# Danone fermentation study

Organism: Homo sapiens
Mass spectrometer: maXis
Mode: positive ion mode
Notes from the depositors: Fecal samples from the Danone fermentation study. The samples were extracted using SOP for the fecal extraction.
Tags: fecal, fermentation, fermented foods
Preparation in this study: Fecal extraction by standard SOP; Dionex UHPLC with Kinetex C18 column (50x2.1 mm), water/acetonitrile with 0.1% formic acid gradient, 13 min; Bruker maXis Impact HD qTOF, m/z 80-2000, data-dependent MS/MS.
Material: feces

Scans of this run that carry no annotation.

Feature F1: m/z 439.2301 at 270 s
#mz, INTENSITY [%]
85.0671, 8
204.1728, 12
238.1558, 8
267.2097, 12
323.0202, 8
385.2306, 8
427.2136, 7
437.2469, 18
437.2940, 14
439.2280, 100

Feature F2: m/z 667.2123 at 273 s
#mz, INTENSITY [%]
169.1041, 17
335.1862, 28
335.2197, 10
336.2213, 9
337.1046, 100
338.1087, 49
353.0993, 99
354.1083, 26
609.2567, 23
664.3659, 10

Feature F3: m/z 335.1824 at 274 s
#mz, INTENSITY [%]
95.0526, 23
149.0589, 63
150.0607, 51
171.0299, 13
187.1320, 21
193.0886, 15
249.1267, 14
279.2315, 26
333.2161, 18
335.1797, 100

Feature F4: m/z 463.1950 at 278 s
#mz, INTENSITY [%]
95.0787, 5
189.1078, 4
233.0739, 5
239.1611, 5
245.2207, 5
326.0781, 4
347.1073, 4
447.2512, 5
461.2600, 10
463.1940, 100

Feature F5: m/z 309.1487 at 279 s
#mz, INTENSITY [%]
117.0896, 20
131.0874, 20
162.0620, 14
177.1293, 14
235.1094, 21
281.1016, 18
289.1772, 26
291.1929, 23
307.1843, 17
309.1521, 100

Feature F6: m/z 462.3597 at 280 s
#mz, INTENSITY [%]
135.1180, 14
219.1751, 33
255.1508, 25
289.2179, 15
347.1117, 20
362.2618, 20
425.2453, 15
426.2740, 14
443.2685, 50
462.3620, 100

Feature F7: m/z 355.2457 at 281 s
#mz, INTENSITY [%]
81.0703, 7
173.0322, 6
207.0523, 6
211.0053, 7
237.0755, 7
305.1613, 6
335.2294, 6
337.1927, 7
353.2318, 12
355.2493, 100

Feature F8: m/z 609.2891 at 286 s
#mz, INTENSITY [%]
267.1662, 13
297.2390, 7
337.2310, 6
365.1387, 17
423.2116, 6
606.3726, 9
607.3024, 11
607.3391, 7
607.3864, 10
609.2880, 100

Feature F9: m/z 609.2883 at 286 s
#mz, INTENSITY [%]
247.0951, 12
337.1072, 51
351.2227, 19
421.2011, 11
435.2046, 23
493.3130, 12
606.3015, 14
606.3862, 14
607.3402, 32
609.2916, 100

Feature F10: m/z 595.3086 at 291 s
#mz, INTENSITY [%]
81.0727, 8
209.0780, 11
279.1555, 16
280.1652, 8
337.1051, 22
407.1998, 7
592.4120, 14
593.3304, 24
593.3801, 9
595.3087, 100

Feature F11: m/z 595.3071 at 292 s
#mz, INTENSITY [%]
117.0904, 16
211.0930, 12
279.1610, 13
337.1076, 19
338.1015, 10
396.1565, 14
592.3464, 12
592.4069, 27
593.3354, 39
595.3117, 100

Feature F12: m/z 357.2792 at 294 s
#mz, INTENSITY [%]
83.0869, 9
105.0340, 11
133.0999, 10
147.0466, 15
149.0565, 10
161.1308, 10
163.0791, 10
201.1635, 11
341.1975, 15
357.2810, 100

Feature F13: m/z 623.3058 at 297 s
#mz, INTENSITY [%]
133.0874, 2
209.0798, 8
307.1892, 5
337.1022, 4
435.1978, 9
437.2161, 5
585.3195, 2
621.3275, 4
621.4202, 17
623.3060, 100

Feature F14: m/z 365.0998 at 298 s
#mz, INTENSITY [%]
141.0984, 4
147.1207, 6
195.9647, 4
219.1470, 4
225.1694, 5
229.0730, 5
251.0265, 4
291.9059, 5
293.1503, 4
365.1038, 100

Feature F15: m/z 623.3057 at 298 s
#mz, INTENSITY [%]
209.0760, 10
227.1297, 12
233.0761, 6
267.1645, 7
307.1838, 8
337.1034, 18
338.1095, 6
621.3707, 10
621.4178, 24
623.3057, 100

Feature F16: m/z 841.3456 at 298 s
#mz, INTENSITY [%]
181.1007, 5
279.1770, 6
399.2054, 7
481.2354, 5
541.2438, 8
601.2454, 6
721.3219, 8
781.3134, 16
782.3232, 7
841.3504, 100

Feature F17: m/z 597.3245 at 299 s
#mz, INTENSITY [%]
89.0612, 3
125.0900, 3
183.1005, 3
337.2421, 3
351.2166, 3
409.2205, 7
413.2228, 3
437.2182, 5
595.3460, 37
597.3280, 100

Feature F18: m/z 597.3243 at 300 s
#mz, INTENSITY [%]
125.0973, 2
227.1299, 3
337.0955, 2
387.2430, 2
409.2176, 9
410.2273, 2
437.2144, 5
594.3028, 2
595.3386, 11
597.3271, 100

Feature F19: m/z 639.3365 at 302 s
#mz, INTENSITY [%]
197.0854, 14
337.1074, 32
337.2334, 16
546.5370, 13
635.4403, 13
636.3684, 28
636.4329, 58
637.3333, 31
637.4078, 14
639.3358, 100

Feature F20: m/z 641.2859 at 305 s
#mz, INTENSITY [%]
227.0608, 19
227.1273, 40
245.0711, 32
263.0804, 23
301.0969, 18
337.0995, 23
453.1811, 46
471.1916, 24
639.3335, 22
641.2821, 100

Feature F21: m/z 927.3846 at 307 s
#mz, INTENSITY [%]
169.0998, 5
627.2795, 4
687.3073, 5
747.3118, 7
807.3403, 8
867.3572, 9
868.3703, 9
923.0074, 46
924.0143, 17
927.3793, 100

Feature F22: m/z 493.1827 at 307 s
#mz, INTENSITY [%]
111.0417, 10
181.1057, 9
235.0928, 12
291.1971, 9
291.2285, 9
333.1805, 10
459.2769, 9
491.2606, 20
491.2953, 20
493.1815, 100

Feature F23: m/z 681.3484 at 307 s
#mz, INTENSITY [%]
337.1042, 31
337.2335, 5
338.1129, 13
365.1354, 100
366.1403, 19
385.1930, 5
493.2470, 4
679.3372, 7
679.4583, 9
681.3492, 45

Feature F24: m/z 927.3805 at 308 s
#mz, INTENSITY [%]
209.8727, 5
305.1911, 12
365.2119, 7
425.2369, 5
627.2762, 7
807.3328, 8
867.3603, 14
923.0077, 37
924.0266, 19
927.3837, 100

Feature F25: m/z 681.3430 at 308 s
#mz, INTENSITY [%]
337.1049, 63
337.2364, 8
338.1068, 14
365.1349, 100
365.2266, 10
366.1397, 37
367.1423, 7
679.3257, 6
679.4565, 26
681.3469, 27

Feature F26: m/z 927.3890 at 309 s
#mz, INTENSITY [%]
181.1032, 5
687.3026, 9
807.3406, 7
867.3713, 19
868.3599, 10
869.3647, 6
923.0117, 47
924.0114, 12
925.5281, 5
927.3858, 100

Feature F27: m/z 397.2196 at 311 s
#mz, INTENSITY [%]
195.1039, 9
197.0114, 12
209.1111, 11
219.0395, 10
253.1459, 8
287.0958, 10
307.7510, 9
395.1646, 12
395.2420, 13
397.2184, 100

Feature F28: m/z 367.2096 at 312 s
#mz, INTENSITY [%]
105.0320, 3
139.0788, 3
143.0046, 3
193.1170, 3
331.2228, 3
341.1649, 3
365.0361, 4
365.1367, 100
365.2303, 13
367.2092, 37

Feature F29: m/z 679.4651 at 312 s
#mz, INTENSITY [%]
205.0999, 4
335.2241, 5
337.1032, 56
338.1086, 11
365.1381, 100
365.2306, 8
366.1385, 30
367.2149, 11
677.4214, 7
679.4574, 92

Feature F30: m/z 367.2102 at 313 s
#mz, INTENSITY [%]
249.1411, 2
318.0098, 2
365.1360, 100
365.1914, 9
365.2308, 8
367.2130, 25

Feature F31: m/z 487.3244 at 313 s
#mz, INTENSITY [%]
139.0730, 11
228.1741, 8
247.1730, 12
306.1444, 10
321.2080, 9
385.2042, 12
445.2831, 9
485.2476, 10
485.2885, 14
487.3255, 100

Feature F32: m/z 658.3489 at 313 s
#mz, INTENSITY [%]
117.0945, 32
125.0968, 26
175.1311, 34
189.1129, 46
227.1286, 91
397.2252, 63
415.2375, 42
469.2422, 100
621.3163, 41
640.3433, 27

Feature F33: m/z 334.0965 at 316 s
#mz, INTENSITY [%]
105.0337, 11
149.0595, 100
150.0629, 14
197.0128, 3
215.0242, 3
334.0968, 16

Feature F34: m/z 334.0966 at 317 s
#mz, INTENSITY [%]
105.0335, 11
149.0597, 100
150.0627, 12
197.0123, 3
215.0226, 3
334.0970, 22

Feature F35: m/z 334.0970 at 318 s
#mz, INTENSITY [%]
105.0330, 13
149.0595, 100
150.0628, 13
179.0011, 2
197.0115, 4
215.0229, 5
334.0965, 30

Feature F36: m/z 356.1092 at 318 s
#mz, INTENSITY [%]
99.0805, 3
105.0334, 18
107.0864, 4
149.0593, 100
160.9892, 4
179.0011, 6
207.1405, 4
291.2268, 4
319.2267, 4
356.1099, 38

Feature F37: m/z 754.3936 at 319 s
#mz, INTENSITY [%]
149.0591, 13
268.2664, 6
299.2576, 53
300.2611, 11
337.1042, 15
422.2688, 8
440.2787, 100
441.2124, 23
441.2838, 17
442.2121, 7

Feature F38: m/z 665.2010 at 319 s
#mz, INTENSITY [%]
149.0611, 8
337.1057, 100
337.2082, 9
338.1086, 20
351.0835, 11
351.1207, 9
353.0775, 34
355.2132, 22
373.2303, 19
391.2430, 8

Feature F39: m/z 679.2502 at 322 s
#mz, INTENSITY [%]
337.1047, 52
338.1074, 13
361.1980, 2
361.2382, 3
365.1355, 100
365.2302, 3
366.1411, 18
367.1476, 2
677.4555, 5

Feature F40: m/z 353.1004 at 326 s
#mz, INTENSITY [%]
143.0106, 4
214.1212, 2
233.0780, 100
234.0801, 11
251.0834, 3
296.2543, 2
351.2098, 2
353.1012, 80

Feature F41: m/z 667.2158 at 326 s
#mz, INTENSITY [%]
233.0765, 7
261.1027, 4
337.1042, 100
337.2354, 27
338.1075, 22
339.2545, 6
353.0993, 11
373.2279, 5
664.3331, 4
665.3491, 3

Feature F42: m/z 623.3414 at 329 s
#mz, INTENSITY [%]
309.1663, 4
337.1012, 16
338.1031, 4
339.2547, 4
365.1342, 5
373.2291, 4
435.2384, 11
437.2158, 6
621.3980, 11
623.3398, 100

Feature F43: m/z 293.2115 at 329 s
#mz, INTENSITY [%]
95.0520, 8
125.0974, 6
151.1054, 7
191.1039, 7
229.1969, 6
247.2015, 13
270.1469, 6
276.2106, 10
282.1699, 6
293.2131, 100

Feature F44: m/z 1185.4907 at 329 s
#mz, INTENSITY [%]
503.2825, 5
705.3256, 6
765.3461, 6
886.3979, 5
1005.4535, 10
1065.4438, 11
1066.4489, 5
1125.4716, 17
1126.4468, 7
1185.4952, 100

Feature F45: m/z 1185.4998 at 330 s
#mz, INTENSITY [%]
444.2705, 5
887.3907, 6
945.4183, 7
1005.4113, 10
1006.4222, 8
1065.4556, 9
1066.4470, 8
1125.4613, 9
1126.4823, 16
1185.4896, 100

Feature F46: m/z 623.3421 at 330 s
#mz, INTENSITY [%]
149.1336, 14
337.1018, 40
338.1177, 14
365.1455, 13
437.2189, 14
620.3115, 13
621.3238, 17
621.3655, 14
621.4044, 14
623.3395, 100

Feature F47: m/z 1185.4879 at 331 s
#mz, INTENSITY [%]
221.1328, 5
461.2662, 4
885.3876, 7
945.4015, 5
1005.4386, 5
1065.4525, 13
1066.4449, 7
1125.4788, 12
1126.4891, 16
1185.4998, 100

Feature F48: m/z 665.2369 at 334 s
#mz, INTENSITY [%]
335.2186, 5
337.1035, 60
337.2356, 3
338.1109, 14
349.1755, 2
351.1201, 100
352.1233, 24
353.1278, 4
662.2993, 3
663.3237, 3

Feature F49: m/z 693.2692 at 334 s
#mz, INTENSITY [%]
337.1066, 16
351.1181, 82
352.1268, 37
365.1338, 100
366.1399, 29
379.2463, 12
381.2225, 10
691.3433, 15
691.4019, 14
691.4550, 19

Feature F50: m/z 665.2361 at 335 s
#mz, INTENSITY [%]
337.1056, 64
338.1089, 13
339.1086, 2
351.1215, 100
352.1248, 24
353.1245, 3
663.3232, 2

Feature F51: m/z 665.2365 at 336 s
#mz, INTENSITY [%]
337.1054, 82
338.1074, 17
351.1204, 100
352.1221, 25
663.4359, 3

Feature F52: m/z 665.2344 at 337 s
#mz, INTENSITY [%]
337.1039, 74
337.2415, 2
338.1083, 15
351.1209, 100
352.1216, 17
353.1332, 2
663.4293, 5

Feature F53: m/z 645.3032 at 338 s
#mz, INTENSITY [%]
149.0594, 11
331.1889, 94
332.1918, 28
333.2044, 28
335.2235, 11
337.1024, 100
338.1075, 20
365.1414, 9
434.1903, 7
643.3598, 7

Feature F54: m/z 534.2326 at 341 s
#mz, INTENSITY [%]
105.0343, 8
149.0592, 100
150.0647, 12
193.0859, 18
307.1195, 58
308.1261, 8
351.1365, 9
531.2889, 5
531.3666, 10
534.2329, 8

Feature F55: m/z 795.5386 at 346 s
#mz, INTENSITY [%]
176.9927, 4
319.1738, 4
337.0958, 4
485.2935, 6
496.3470, 4
791.6061, 5
792.2949, 5
792.4324, 5
793.4848, 11
795.5424, 100

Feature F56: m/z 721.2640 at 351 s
#mz, INTENSITY [%]
163.0759, 16
164.0824, 4
361.2327, 3
365.1362, 100
366.1408, 19
379.1134, 24
380.1147, 8
381.1121, 4
718.5257, 5
719.4329, 5

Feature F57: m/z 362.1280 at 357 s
#mz, INTENSITY [%]
105.0335, 21
163.0751, 100
164.0784, 15
197.0112, 2
215.0219, 2
301.1095, 2
362.1274, 12

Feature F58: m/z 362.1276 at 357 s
#mz, INTENSITY [%]
105.0330, 21
163.0750, 100
164.0787, 13
301.1093, 3
362.1289, 10

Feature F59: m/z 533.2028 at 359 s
#mz, INTENSITY [%]
105.0340, 17
149.0588, 6
163.0751, 20
215.0234, 8
301.1129, 5
362.1288, 100
363.1325, 15
399.1107, 10
503.1405, 16
504.1409, 5

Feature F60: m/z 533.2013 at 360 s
#mz, INTENSITY [%]
105.0339, 11
163.0755, 14
197.0126, 4
301.1098, 5
362.1286, 100
363.1323, 10
399.1123, 10
503.1392, 13
504.1431, 4
521.1484, 3
